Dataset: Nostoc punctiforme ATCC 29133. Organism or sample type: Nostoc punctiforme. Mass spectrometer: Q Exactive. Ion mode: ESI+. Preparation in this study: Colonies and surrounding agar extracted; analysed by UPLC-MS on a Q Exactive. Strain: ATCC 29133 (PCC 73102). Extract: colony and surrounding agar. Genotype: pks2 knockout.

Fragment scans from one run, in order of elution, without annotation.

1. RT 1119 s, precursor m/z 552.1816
311.089;0.030
355.079;0.140
356.082;0.021
465.373;0.022
467.204;1.000
468.207;0.301
469.204;0.065

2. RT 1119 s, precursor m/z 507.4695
198.964;0.035
242.954;0.032
311.089;0.065
355.079;0.225
356.082;0.025
467.204;1.000
468.207;0.225
489.461;0.036
507.469;0.220

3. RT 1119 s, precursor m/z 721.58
311.088;0.023
347.292;0.042
355.079;0.094
397.274;0.756
398.277;0.182
467.204;1.000
468.207;0.233
721.578;0.163

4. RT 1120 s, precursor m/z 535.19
69.045;0.306
107.967;0.025
195.003;0.165
311.089;0.033
339.287;0.040
355.079;0.137
356.082;0.023
423.376;0.066
424.378;0.022
465.373;0.025
467.204;1.000
468.207;0.256
469.203;0.033
517.497;0.032
533.484;0.048

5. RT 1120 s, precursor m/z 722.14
311.090;0.023
347.290;0.038
355.079;0.095
397.274;0.708
398.277;0.192
399.274;0.045
467.204;1.000
468.207;0.264
469.206;0.039
549.486;0.025

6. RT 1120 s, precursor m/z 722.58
311.089;0.029
347.291;0.053
355.079;0.101
397.273;0.781
398.277;0.216
399.274;0.072
467.204;1.000
468.207;0.315
469.204;0.118
722.578;0.099

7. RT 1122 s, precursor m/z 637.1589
311.089;0.025
355.078;0.100
467.204;1.000
468.207;0.257
469.205;0.039
581.489;0.023
635.591;0.032

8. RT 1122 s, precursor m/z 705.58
107.967;0.011
195.004;0.010
259.170;0.018
260.110;0.070
261.131;0.101
262.134;0.012
311.088;0.009
355.079;0.035
467.204;0.428
468.207;0.131
469.203;0.045
563.504;0.009
705.581;1.000

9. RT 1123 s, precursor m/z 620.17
73.029;0.117
89.060;0.035
133.086;0.032
311.090;0.036
355.079;0.128
467.204;1.000
468.207;0.279
469.204;0.045
601.586;0.030
618.582;0.081

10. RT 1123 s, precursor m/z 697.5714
57.071;0.023
71.086;0.021
85.102;0.021
105.001;0.068
107.967;0.023
207.185;1.000
208.188;0.109
285.162;0.035
467.205;0.073
468.206;0.033
599.499;0.021
695.553;0.026
697.571;0.268

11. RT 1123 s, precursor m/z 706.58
73.029;0.067
259.169;0.027
260.110;0.070
261.131;0.149
262.134;0.020
355.077;0.058
467.204;0.730
468.207;0.209
469.205;0.097
706.584;1.000

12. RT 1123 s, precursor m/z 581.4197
69.045;0.048
71.086;0.026
107.967;0.031
207.184;0.048
227.200;0.044
277.212;0.057
327.195;1.000
328.199;0.200
411.144;0.036
467.206;0.034
515.317;0.392
579.534;0.054

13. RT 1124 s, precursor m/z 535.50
195.002;0.075
311.088;0.026
355.078;0.144
356.081;0.022
423.375;0.056
467.203;1.000
468.206;0.263
469.203;0.091
517.495;0.030
533.488;0.022
535.498;0.089

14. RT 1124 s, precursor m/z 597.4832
69.045;1.000
70.049;0.022
174.972;0.022
379.268;0.130
380.270;0.035
395.263;0.035
435.331;0.044
541.420;0.334
542.423;0.149

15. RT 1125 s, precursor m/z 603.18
57.071;0.021
69.045;0.176
83.086;0.020
311.089;0.032
355.078;0.124
356.083;0.022
467.204;1.000
468.207;0.275
469.205;0.031
516.320;0.020
601.425;0.055

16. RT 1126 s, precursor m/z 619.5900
73.029;0.086
89.060;0.025
107.967;0.027
133.086;0.025
311.089;0.029
355.079;0.117
467.204;1.000
468.207;0.269
601.587;0.021
617.579;0.087
619.593;0.418

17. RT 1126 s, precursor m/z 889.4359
311.089;0.023
355.079;0.101
467.204;1.000
468.207;0.227
469.205;0.038

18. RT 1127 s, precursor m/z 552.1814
311.089;0.033
355.078;0.135
467.204;1.000
468.207;0.292
469.203;0.065

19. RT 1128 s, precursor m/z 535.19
69.045;0.214
195.002;0.090
311.089;0.034
339.289;0.020
355.078;0.138
423.375;0.041
467.204;1.000
468.207;0.253
469.203;0.039
517.493;0.025
533.484;0.030

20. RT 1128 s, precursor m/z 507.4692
198.964;0.037
242.954;0.034
311.089;0.070
355.079;0.227
356.081;0.026
467.204;1.000
468.206;0.214
489.461;0.021
507.469;0.132

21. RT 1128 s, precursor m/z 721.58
311.089;0.024
347.291;0.032
355.078;0.092
397.274;0.667
398.277;0.150
467.204;1.000
468.207;0.234
469.208;0.020
721.580;0.157

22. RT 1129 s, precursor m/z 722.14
311.088;0.022
347.292;0.037
355.079;0.098
397.274;0.673
398.277;0.193
399.272;0.048
467.204;1.000
468.207;0.268
469.203;0.043

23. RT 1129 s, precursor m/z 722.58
133.084;0.022
311.089;0.025
347.291;0.040
355.079;0.104
397.273;0.704
398.277;0.194
399.272;0.065
467.204;1.000
468.207;0.307
469.205;0.122
722.583;0.076

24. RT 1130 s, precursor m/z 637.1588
311.090;0.025
355.078;0.104
467.204;1.000
468.207;0.256
469.203;0.038
635.592;0.027

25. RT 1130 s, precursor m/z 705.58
107.966;0.011
260.110;0.123
261.131;0.146
262.135;0.019
311.088;0.011
355.079;0.036
467.204;0.530
468.206;0.148
469.206;0.043
563.502;0.011
705.581;1.000

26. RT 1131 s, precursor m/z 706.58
69.045;0.019
73.029;0.068
260.110;0.099
261.131;0.243
262.134;0.033
355.079;0.075
467.204;0.795
468.207;0.262
469.203;0.103
470.205;0.022
706.585;1.000

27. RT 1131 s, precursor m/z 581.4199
69.045;0.046
71.086;0.022
207.186;0.035
220.973;0.027
277.214;0.044
327.195;1.000
328.198;0.190
467.207;0.031
515.320;0.047
541.417;0.025
561.526;0.024
579.533;0.054

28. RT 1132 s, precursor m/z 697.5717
57.071;0.022
69.045;0.022
71.086;0.038
85.102;0.024
105.001;0.075
207.185;1.000
208.189;0.120
285.162;0.062
467.204;0.100
468.206;0.047
599.500;0.022
695.557;0.020
697.571;0.291

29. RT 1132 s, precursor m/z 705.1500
260.110;0.229
261.131;0.275
262.134;0.030
311.088;0.022
355.078;0.068
467.204;1.000
468.207;0.256
469.204;0.042

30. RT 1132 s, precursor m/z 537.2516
69.045;0.378
180.989;0.023
198.965;0.036
242.954;0.033
299.060;0.028
311.089;0.062
355.078;0.191
356.082;0.047
423.376;0.060
424.376;0.035
467.204;1.000
468.206;0.559
469.204;0.250
470.204;0.050
517.495;0.032
535.404;0.053
535.496;0.081
537.252;0.679

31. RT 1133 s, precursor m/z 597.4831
69.045;1.000
70.049;0.023
174.972;0.021
379.268;0.117
380.270;0.034
395.263;0.036
435.331;0.039
541.420;0.330
542.422;0.140
543.419;0.021

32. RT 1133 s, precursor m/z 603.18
69.045;0.139
311.088;0.030
355.078;0.123
356.083;0.020
467.204;1.000
468.206;0.247
469.203;0.030
601.423;0.035

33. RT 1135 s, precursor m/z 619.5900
73.029;0.066
133.086;0.023
311.089;0.026
355.079;0.116
467.203;1.000
468.207;0.259
601.587;0.021
617.576;0.064
619.593;0.342

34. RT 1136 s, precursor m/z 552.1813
311.089;0.032
355.079;0.139
356.082;0.022
467.204;1.000
468.207;0.298
469.204;0.064

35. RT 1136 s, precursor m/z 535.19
69.045;0.166
195.003;0.071
311.090;0.035
355.079;0.134
423.375;0.038
465.372;0.020
467.204;1.000
468.207;0.269
469.202;0.033
533.483;0.022

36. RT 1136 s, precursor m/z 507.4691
198.964;0.036
242.954;0.035
311.089;0.069
355.078;0.230
356.081;0.028
467.203;1.000
468.206;0.213
507.468;0.117

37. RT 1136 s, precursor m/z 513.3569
59.061;0.047
69.045;1.000
107.967;0.078
125.021;0.071
140.997;0.075
171.030;0.190
225.091;0.050
257.117;0.158
339.288;0.135
340.291;0.068
341.303;0.051
343.220;0.067
345.236;0.051
455.344;0.071
456.348;0.065
457.344;0.063
470.206;0.278
471.207;0.105

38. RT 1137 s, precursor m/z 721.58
311.088;0.025
347.291;0.035
355.078;0.086
397.273;0.768
398.277;0.174
467.204;1.000
468.207;0.236
721.579;0.168

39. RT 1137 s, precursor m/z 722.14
311.088;0.027
347.291;0.039
355.079;0.093
397.273;0.827
398.277;0.240
399.274;0.050
467.204;1.000
468.207;0.287
469.204;0.053

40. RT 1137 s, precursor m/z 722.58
311.089;0.027
347.291;0.050
355.078;0.095
397.273;0.830
398.276;0.254
399.274;0.066
467.203;1.000
468.207;0.296
469.205;0.100
722.580;0.113

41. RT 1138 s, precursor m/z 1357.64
355.078;0.055
467.204;1.000
468.207;0.322
469.204;0.112

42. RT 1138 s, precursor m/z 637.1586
311.089;0.027
355.079;0.107
467.204;1.000
468.207;0.245
469.204;0.042
581.489;0.022
635.589;0.031

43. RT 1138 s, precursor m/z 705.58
260.110;0.139
261.131;0.164
262.134;0.018
355.079;0.037
467.204;0.519
468.206;0.145
469.202;0.049
563.499;0.011
705.580;1.000

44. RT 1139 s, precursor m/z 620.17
73.029;0.086
89.060;0.025
198.964;0.021
311.089;0.034
355.078;0.125
467.203;1.000
468.207;0.281
469.204;0.044
618.581;0.051

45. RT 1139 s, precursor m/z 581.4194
69.045;0.043
89.060;0.021
107.967;0.029
202.962;0.026
207.185;0.044
220.972;0.025
277.213;0.062
327.195;1.000
328.198;0.184
343.222;0.022
411.143;0.029
467.208;0.038
561.518;0.025
562.521;0.023
579.536;0.027

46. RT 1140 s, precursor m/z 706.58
73.029;0.060
260.110;0.116
261.131;0.302
262.135;0.045
355.078;0.067
467.204;0.899
468.207;0.250
469.203;0.123
551.326;0.026
706.584;1.000

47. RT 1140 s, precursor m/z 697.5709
57.071;0.022
69.045;0.022
71.086;0.035
85.101;0.024
105.001;0.077
107.967;0.021
207.185;1.000
208.188;0.115
285.161;0.047
467.202;0.100
468.205;0.041
599.497;0.021
697.570;0.264

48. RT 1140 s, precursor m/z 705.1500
260.110;0.276
261.131;0.280
355.079;0.074
467.204;1.000
468.207;0.258
469.204;0.044
703.556;0.024

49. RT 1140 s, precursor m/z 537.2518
69.048;0.119
198.964;0.029
242.954;0.032
299.059;0.026
311.089;0.051
355.078;0.167
356.081;0.046
411.142;0.021
423.375;0.056
424.379;0.030
467.204;1.000
468.207;0.529
469.204;0.218
470.206;0.042
517.494;0.033
535.407;0.049
535.499;0.083
537.252;0.662

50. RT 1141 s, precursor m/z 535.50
69.044;0.139
195.002;0.040
311.089;0.039
355.078;0.141
423.376;0.036
467.204;1.000
468.207;0.273
469.204;0.086
535.498;0.057

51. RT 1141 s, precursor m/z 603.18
69.045;0.120
311.089;0.033
355.078;0.129
467.204;1.000
468.207;0.244
469.204;0.032
601.426;0.032

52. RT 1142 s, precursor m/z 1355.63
355.079;0.032
467.204;1.000
468.207;0.197
469.204;0.043
911.419;0.097
912.421;0.045
1355.634;0.109

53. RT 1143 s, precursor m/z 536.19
69.048;0.060
195.002;0.020
198.964;0.027
242.953;0.020
311.088;0.038
355.078;0.151
356.081;0.022
423.375;0.040
467.203;1.000
468.206;0.296
469.204;0.111

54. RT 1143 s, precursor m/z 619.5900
73.029;0.082
89.060;0.025
133.086;0.024
311.089;0.028
355.078;0.114
467.203;1.000
468.207;0.258
617.575;0.068
619.593;0.353

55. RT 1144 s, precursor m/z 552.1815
198.964;0.021
311.089;0.032
355.078;0.135
356.082;0.024
467.204;1.000
468.207;0.298
469.204;0.072

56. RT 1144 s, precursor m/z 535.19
69.045;0.158
195.002;0.066
198.964;0.022
311.089;0.038
355.079;0.136
423.375;0.035
467.204;1.000
468.207;0.256
469.203;0.034
533.482;0.023

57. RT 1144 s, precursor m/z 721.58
311.088;0.022
347.291;0.049
355.079;0.084
397.273;1.000
398.277;0.227
399.273;0.020
467.203;0.934
468.207;0.224
721.579;0.218

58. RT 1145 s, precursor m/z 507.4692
198.964;0.037
242.954;0.032
311.089;0.068
355.078;0.228
356.081;0.028
467.203;1.000
468.206;0.220
489.461;0.021
507.468;0.129

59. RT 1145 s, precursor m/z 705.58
260.110;0.140
261.131;0.169
262.133;0.017
355.079;0.039
467.204;0.518
468.207;0.130
469.205;0.050
705.581;1.000

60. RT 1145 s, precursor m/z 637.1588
311.088;0.027
355.078;0.106
467.204;1.000
468.207;0.256
469.204;0.035
581.489;0.023
635.587;0.035

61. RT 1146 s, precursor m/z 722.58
311.089;0.027
347.290;0.061
355.080;0.086
397.274;1.000
398.277;0.298
399.274;0.090
467.204;0.894
468.207;0.277
469.203;0.105
722.582;0.129

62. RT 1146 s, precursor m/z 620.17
73.029;0.081
89.060;0.022
133.086;0.023
311.088;0.028
355.079;0.119
467.204;1.000
468.207;0.263
469.204;0.047
618.581;0.063

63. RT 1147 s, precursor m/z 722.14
311.088;0.023
347.290;0.056
355.078;0.071
397.273;1.000
398.277;0.279
399.273;0.064
467.203;0.857
468.207;0.229
469.206;0.040

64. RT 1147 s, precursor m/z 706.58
73.029;0.068
260.110;0.117
261.131;0.219
262.134;0.020
355.080;0.058
467.204;0.705
468.207;0.221
469.205;0.079
706.584;1.000

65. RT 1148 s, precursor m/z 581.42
69.045;0.025
107.966;0.026
207.184;0.023
277.213;0.051
327.195;1.000
328.199;0.187
329.192;0.027
343.221;0.031
467.202;0.036
579.534;0.034

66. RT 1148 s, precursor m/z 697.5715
57.071;0.029
69.045;0.022
71.086;0.032
85.102;0.022
97.101;0.020
105.001;0.090
120.966;0.027
207.185;1.000
208.189;0.116
285.162;0.054
467.204;0.075
468.207;0.034
599.495;0.025
697.569;0.279

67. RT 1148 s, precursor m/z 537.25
69.044;0.218
69.048;0.113
198.964;0.037
265.252;0.043
311.088;0.046
339.288;0.050
355.079;0.184
356.082;0.056
423.375;0.063
424.381;0.036
467.203;1.000
468.207;0.528
469.204;0.216
470.205;0.048
517.498;0.035
535.407;0.046
535.499;0.084
537.252;0.766

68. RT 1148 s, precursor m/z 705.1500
260.110;0.202
261.131;0.241
262.132;0.024
355.079;0.078
467.204;1.000
468.206;0.248
469.203;0.042
703.559;0.023

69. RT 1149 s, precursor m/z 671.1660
69.045;0.286
229.001;0.027
355.079;0.046
467.204;1.000
468.207;0.253
469.205;0.037
545.422;0.046
546.424;0.051
613.460;0.059
614.465;0.034
615.463;0.021
669.325;0.133
669.427;0.052

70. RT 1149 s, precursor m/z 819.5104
59.050;0.021
69.046;0.057
92.040;0.037
107.967;0.044
198.974;1.000
216.986;0.061
327.227;0.021
343.222;0.026
463.218;0.044
467.204;0.331
515.272;0.023
537.256;0.046
603.533;0.021
755.248;0.042
819.508;0.494

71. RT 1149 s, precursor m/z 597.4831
69.045;1.000
70.049;0.031
174.972;0.025
199.045;0.023
379.268;0.120
380.271;0.030
395.263;0.033
435.330;0.041
541.420;0.327
542.423;0.144

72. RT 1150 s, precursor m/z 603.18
69.045;0.129
311.089;0.029
355.078;0.119
356.081;0.021
467.204;1.000
468.207;0.253
469.205;0.026
601.419;0.022

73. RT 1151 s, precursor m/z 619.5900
73.029;0.100
89.060;0.033
133.086;0.022
311.089;0.026
355.078;0.123
467.203;1.000
468.207;0.264
483.175;0.020
601.585;0.026
617.577;0.088
619.592;0.433

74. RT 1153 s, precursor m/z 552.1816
198.964;0.021
311.089;0.034
355.078;0.148
356.082;0.024
467.204;1.000
468.207;0.314
469.204;0.062
